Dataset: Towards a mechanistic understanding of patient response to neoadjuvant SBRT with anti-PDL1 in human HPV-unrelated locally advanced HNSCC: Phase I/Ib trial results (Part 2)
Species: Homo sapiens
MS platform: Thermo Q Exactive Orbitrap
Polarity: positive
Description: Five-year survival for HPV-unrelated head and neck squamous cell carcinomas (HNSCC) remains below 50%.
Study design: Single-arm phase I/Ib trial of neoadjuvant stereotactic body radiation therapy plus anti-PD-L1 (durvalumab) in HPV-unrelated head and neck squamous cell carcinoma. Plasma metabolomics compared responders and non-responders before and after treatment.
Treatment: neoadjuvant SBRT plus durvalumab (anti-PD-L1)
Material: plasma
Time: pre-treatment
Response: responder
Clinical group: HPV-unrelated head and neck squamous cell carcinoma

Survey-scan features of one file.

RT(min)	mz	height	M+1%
3.44	138.066	1.6e4	-
3.44	136.087	1.6e4	-
3.44	84.044	1.5e4	-
3.44	71.060	1.1e4	-
3.44	72.044	7.4e3	-
3.44	128.107	6.8e3	-
3.44	175.098	5.6e3	-
3.44	116.107	5.2e3	-
3.44	85.076	5.1e3	-
3.44	200.070	4.6e3	-
3.44	188.093	4.3e3	-
3.44	138.102	4.0e3	-
3.44	123.092	3.5e3	-
3.44	130.086	3.4e3	-
3.44	178.085	3.0e3	-
3.44	125.107	2.8e3	-
3.44	98.079	2.3e3	-
3.44	109.022	2.2e3	-
3.44	139.050	2.0e3	-
3.44	172.169	1.8e3	-
3.44	689.560	1.8e3	-
3.44	148.987	1.6e3	-
3.44	162.102	1.5e3	-
3.44	113.107	1.5e3	-
3.44	79.042	1.4e3	-
3.45	124.087	3.3e5	6
3.45	145.985	2.4e5	-
3.45	103.955	1.7e5	2
3.45	102.091	5.9e4	-
3.45	118.086	4.6e4	-
3.45	100.076	3.1e4	-
3.45	121.966	1.7e4	-
3.45	158.998	1.1e4	-
3.45	79.990	7.6e3	-
3.45	796.525	7.0e3	55
3.45	122.924	6.9e3	-
3.45	482.324	5.8e3	32
3.45	135.084	5.6e3	-
3.45	359.240	5.3e3	-
3.45	160.996	4.4e3	-
3.45	248.056	4.4e3	-
3.45	106.951	4.1e3	-
3.45	108.081	3.6e3	-
3.45	757.557	3.4e3	-
3.45	87.092	2.9e3	-
3.45	824.554	2.6e3	-
3.45	261.131	2.5e3	-
3.45	184.133	2.2e3	-
3.45	504.305	2.1e3	-
3.45	570.456	1.9e3	-
3.45	121.039	1.5e3	-
3.45	201.073	1.4e3	-
3.45	257.168	1.3e3	-
3.46	170.096	2.4e5	11
3.46	239.118	3.5e4	-
3.46	136.022	2.5e4	-
3.46	114.091	2.4e4	9
3.46	369.351	2.3e4	29
3.46	724.258	2.0e4	35
3.46	147.977	1.8e4	-
3.46	85.040	1.7e4	-
3.46	228.196	1.6e4	-
3.46	281.164	1.2e4	26
3.46	226.180	8.2e3	-
3.46	210.128	5.9e3	-
3.46	768.587	5.4e3	-
3.46	225.196	5.4e3	-
3.46	368.425	5.4e3	-
3.46	735.572	4.4e3	-
3.46	299.110	3.7e3	-
3.46	240.232	3.0e3	-
3.46	129.958	2.8e3	-
3.46	131.962	2.6e3	-
3.46	214.180	2.5e3	-
3.46	468.420	2.3e3	-
3.46	140.991	2.2e3	-
3.46	795.607	1.9e3	-
3.46	784.077	1.9e3	-
3.46	230.140	1.8e3	-
3.46	158.986	1.7e3	-
3.46	145.127	1.5e3	-
3.46	132.138	1.4e3	-
3.46	254.190	1.4e3	-
3.46	91.505	1.2e3	-
3.47	638.336	2.9e4	39
3.47	621.310	2.3e4	37
3.47	666.368	2.1e4	45
3.47	643.292	1.9e4	38
3.47	680.347	6.5e3	-
3.47	177.077	4.1e3	-
3.47	202.109	4.0e3	-
3.47	177.113	2.3e3	-
3.48	296.294	6.4e3	-
3.48	256.263	1.6e3	-
3.49	93.057	2.4e3	-
3.50	99.055	2.9e4	-
3.50	336.326	2.4e4	23
3.50	71.060	1.1e4	-
3.50	98.071	8.8e3	-
3.50	112.087	2.1e3	-
3.51	105.953	5.1e4	-
3.51	164.143	2.2e3	-
3.51	138.091	1.7e3	-
3.53	143.118	4.4e3	-
3.53	132.035	3.6e3	-
3.53	272.258	2.2e3	-
3.53	103.075	2.0e3	-
3.53	86.060	2.0e3	-
3.53	112.519	1.8e3	-
3.54	85.076	5.6e3	-
3.54	254.190	2.1e3	-
3.54	137.025	2.1e3	-
3.54	152.047	1.7e3	-
3.55	179.093	2.9e4	-
3.55	154.097	3.8e3	-
3.55	172.152	3.6e3	-
3.55	172.103	2.5e3	-
3.55	139.050	1.9e3	-
3.55	126.102	1.9e3	-
3.55	198.185	1.8e3	-
3.55	126.074	1.7e3	-
3.55	200.164	1.4e3	-
3.56	81.045	9.3e4	4
3.56	140.082	7.1e4	-
3.56	105.953	4.3e4	-
3.56	99.055	2.9e4	-
3.56	163.098	2.5e4	-
3.56	122.071	2.3e4	-
3.56	610.184	1.9e4	55
3.56	85.040	1.6e4	-
3.56	98.071	1.3e4	-
3.56	136.087	1.3e4	-
3.56	84.057	1.2e4	-
3.56	152.082	9.1e3	-
3.56	137.082	7.7e3	-
3.56	109.076	4.9e3	-
3.56	96.055	4.4e3	-
3.56	121.063	4.1e3	-
3.56	798.538	3.7e3	-
3.56	199.180	3.4e3	-
3.56	153.090	3.4e3	-
3.56	167.101	3.1e3	-
3.56	159.076	3.0e3	-
3.56	118.050	3.0e3	-
3.56	188.093	2.6e3	-
3.56	79.021	2.4e3	-
3.56	135.117	2.2e3	-
3.56	375.214	1.7e3	-
3.56	155.154	1.7e3	-
3.56	746.602	1.6e3	-
3.56	121.039	1.4e3	-
3.56	72.081	1.2e3	-
3.57	213.146	1.0e4	-
3.57	227.154	3.0e3	-
3.57	125.084	3.0e3	-
3.57	110.522	2.9e3	-
3.57	112.112	2.4e3	-
3.57	252.174	2.1e3	-
3.57	180.138	2.0e3	-
3.57	749.530	1.9e3	-
3.57	152.118	1.9e3	-
3.57	468.419	1.9e3	-
3.57	140.996	1.7e3	-
3.57	818.604	1.6e3	-
3.57	195.157	1.3e3	-
3.58	274.273	1.8e3	-
3.59	226.035	2.6e3	-
3.59	196.016	1.5e3	-
3.59	735.572	2.2e3	-
3.59	763.595	2.2e3	-
3.59	89.507	1.5e3	-
3.59	311.313	1.3e3	-
3.60	122.924	8.1e3	-
3.60	705.581	6.3e3	-
3.60	111.522	4.7e3	-
3.60	429.372	3.5e3	-
3.60	792.588	3.4e3	-
3.60	219.976	2.8e3	-
3.60	757.621	2.5e3	-
3.60	569.340	2.5e3	-
3.60	824.554	2.4e3	-
3.60	774.599	2.0e3	-
3.60	112.021	1.8e3	-
3.61	81.045	1.2e5	-
3.61	140.082	8.6e4	-
3.61	100.063	4.3e4	-
3.61	99.055	4.0e4	-
3.61	179.093	3.4e4	-
3.61	163.098	3.4e4	-
3.61	85.040	3.1e4	-
3.61	122.071	2.0e4	-
3.61	98.071	1.8e4	-
3.61	71.060	1.3e4	-
3.61	215.983	1.1e4	-
3.61	152.082	9.9e3	-
3.61	110.071	8.7e3	-
3.61	100.039	6.8e3	-
3.61	120.056	6.4e3	-
3.61	217.979	6.1e3	-
3.61	185.983	5.5e3	-
3.61	748.527	4.1e3	-
3.61	76.039	4.1e3	-
3.61	787.664	3.1e3	-
3.61	96.064	2.6e3	-
3.61	364.357	2.3e3	-
3.61	494.323	2.2e3	-
3.61	809.650	2.2e3	-
3.61	252.196	1.8e3	-
3.61	838.628	1.7e3	-
3.61	73.076	1.5e3	-
3.61	130.050	1.5e3	-
3.61	129.102	1.4e3	-
3.62	136.087	1.5e4	-
3.62	84.057	1.2e4	-
3.62	149.082	8.7e3	-
3.62	862.624	8.5e3	36
3.62	731.605	7.2e3	-
3.62	612.182	7.0e3	42
3.62	174.957	6.9e3	-
3.62	148.087	6.3e3	-
3.62	884.606	4.7e3	-
3.62	127.086	4.2e3	-
3.62	724.526	3.6e3	-
3.62	202.109	3.3e3	-
3.62	228.232	3.1e3	-
3.62	132.035	2.8e3	-
3.62	174.090	2.7e3	-
3.62	767.541	2.6e3	-
3.62	299.110	2.6e3	-
3.62	774.541	2.6e3	-
3.62	268.263	2.3e3	-
3.62	730.594	1.9e3	-
3.62	522.345	1.8e3	-
3.62	744.553	1.8e3	-
3.62	185.007	1.8e3	-
3.62	792.551	1.7e3	-
3.62	187.071	1.5e3	-
3.63	536.165	3.0e4	54
3.63	750.541	3.8e3	51
3.63	133.033	1.9e3	-
3.63	797.587	1.8e3	-
3.63	226.159	1.5e3	-
3.64	746.604	2.3e3	-
3.64	182.022	1.7e3	-
3.64	167.999	1.5e3	-
3.64	483.327	1.5e3	-
3.65	557.094	1.7e4	47
3.65	140.996	2.2e3	-
3.66	81.045	9.1e4	-
3.66	99.055	3.1e4	-
3.66	105.953	2.4e4	-
3.66	98.071	1.4e4	-
3.66	84.057	1.2e4	-
3.66	120.055	6.0e3	-
3.66	76.039	4.7e3	-
3.66	730.537	2.3e3	-
3.66	90.055	1.8e3	-
3.67	82.945	6.3e4	-
3.67	542.321	1.3e4	-
3.67	178.991	2.2e3	-
3.67	788.519	2.2e3	-
3.67	781.052	2.0e3	-
3.67	195.157	1.9e3	-
3.67	773.653	1.8e3	-
3.67	746.567	1.6e3	-
3.67	140.107	1.4e3	-
3.68	359.240	4.3e3	-
3.68	759.635	3.7e3	-
3.68	782.060	3.0e3	-
3.68	560.093	2.9e3	-
3.68	820.581	1.9e3	-
3.68	104.024	1.5e3	-
3.69	217.104	9.3e3	-
3.69	794.565	6.7e3	-
3.69	240.121	6.4e3	-
3.69	866.538	4.7e3	-
3.69	130.095	3.6e3	-
3.69	807.068	3.0e3	-
3.69	762.504	2.8e3	-
3.69	783.514	2.7e3	-
3.69	742.535	2.6e3	-
3.69	151.123	2.4e3	-
3.69	139.123	2.1e3	-
3.69	98.096	2.0e3	-
3.69	201.073	2.0e3	-
3.69	834.654	2.0e3	-
3.69	256.152	1.5e3	-
3.69	790.621	1.4e3	-
3.69	296.294	1.3e3	-
3.70	140.082	3.9e4	-
3.70	181.930	8.9e3	-
3.70	98.071	7.9e3	-
3.70	122.924	5.3e3	-
3.70	139.915	5.3e3	-
3.70	258.817	2.0e3	-
3.70	179.933	1.6e4	-
3.70	254.823	5.3e3	-
3.70	164.998	3.6e3	-
3.70	896.467	2.0e3	-
3.70	508.339	1.8e3	-
3.70	126.102	1.6e3	-
3.70	245.099	1.5e3	-
3.71	74.096	2.5e5	4
3.71	89.068	1.7e5	4
3.71	121.974	1.4e5	-
3.71	138.906	3.0e4	-
3.71	198.862	1.2e4	-
3.71	163.001	1.0e4	-
3.71	130.159	7.7e3	-
3.71	236.998	7.7e3	-
3.71	112.896	5.1e3	-
3.71	106.001	5.0e3	-
3.71	200.859	3.6e3	-
3.71	248.860	3.0e3	-
3.71	258.980	2.2e3	-
3.71	162.113	1.5e3	-
3.71	136.076	1.1e3	-
3.72	585.270	3.9e4	29
3.72	196.865	1.5e4	-
3.72	629.234	1.1e4	-
3.72	116.143	6.9e3	-
3.72	840.522	6.4e3	36
3.72	256.820	5.3e3	-
3.72	886.509	3.8e3	-
3.72	142.901	3.5e3	-
3.72	607.252	2.9e3	-
3.72	78.031	2.5e3	-
3.72	115.123	2.1e3	-
3.72	183.927	2.1e3	-
3.72	156.877	2.1e3	-
3.72	244.960	1.9e3	-
3.72	289.887	1.7e3	-
3.72	191.959	1.7e3	-
3.73	88.112	9.8e4	-
3.73	247.166	4.5e4	13
3.73	147.977	1.8e4	-
3.73	118.122	1.5e4	-
3.73	123.964	6.7e3	-
3.73	160.996	5.8e3	-
3.73	137.096	4.6e3	-
3.73	112.112	3.8e3	-
3.73	278.824	3.5e3	-
3.73	876.568	3.3e3	-
3.73	261.892	2.1e3	-
3.74	102.128	3.4e5	6
3.74	90.977	2.8e5	1
3.74	103.955	1.8e5	-
3.74	82.945	1.2e5	-
3.74	132.003	1.2e5	4
3.74	158.964	1.1e5	-
3.74	69.045	1.1e5	-
3.74	226.951	9.4e4	-
3.74	105.953	8.9e4	-
3.74	216.923	7.9e4	-
3.74	153.139	7.4e4	8
3.74	123.971	5.0e4	-
3.74	96.922	4.7e4	-
3.74	107.967	4.2e4	-
3.74	150.128	4.2e4	11
3.74	86.096	3.2e4	6
3.74	148.935	3.1e4	-
3.74	203.933	3.1e4	-
3.74	162.907	2.8e4	-
3.74	218.920	2.7e4	-
3.74	148.993	2.5e4	-
3.74	206.894	2.4e4	-
3.74	122.096	2.3e4	13
3.74	140.903	2.1e4	-
3.74	121.966	1.7e4	-
3.74	232.896	1.7e4	-
3.74	231.928	1.6e4	-
3.74	208.891	1.6e4	-
3.74	136.112	1.6e4	-
3.74	185.115	1.3e4	-
3.74	98.919	1.2e4	-
3.74	242.925	1.2e4	-
3.74	184.889	1.1e4	-
3.74	838.509	1.1e4	48
3.74	194.117	1.1e4	-
3.74	294.938	1.0e4	-
3.74	190.902	1.0e4	-
3.74	165.925	1.0e4	-
3.74	306.819	9.9e3	-
3.74	199.990	9.6e3	-
3.74	243.941	9.5e3	-
3.74	165.113	9.5e3	-
3.74	150.932	9.1e3	-
3.74	220.865	7.5e3	-
3.74	176.143	7.4e3	-
3.74	848.537	7.2e3	-
3.74	316.848	7.2e3	-
3.74	262.180	7.1e3	-
3.74	274.881	7.0e3	-
3.74	174.938	6.6e3	-
3.74	116.082	6.5e3	-
3.74	362.926	6.4e3	-
3.74	250.177	6.2e3	-
3.74	308.816	5.6e3	-
3.74	234.894	5.6e3	-
3.74	65.019	5.5e3	-
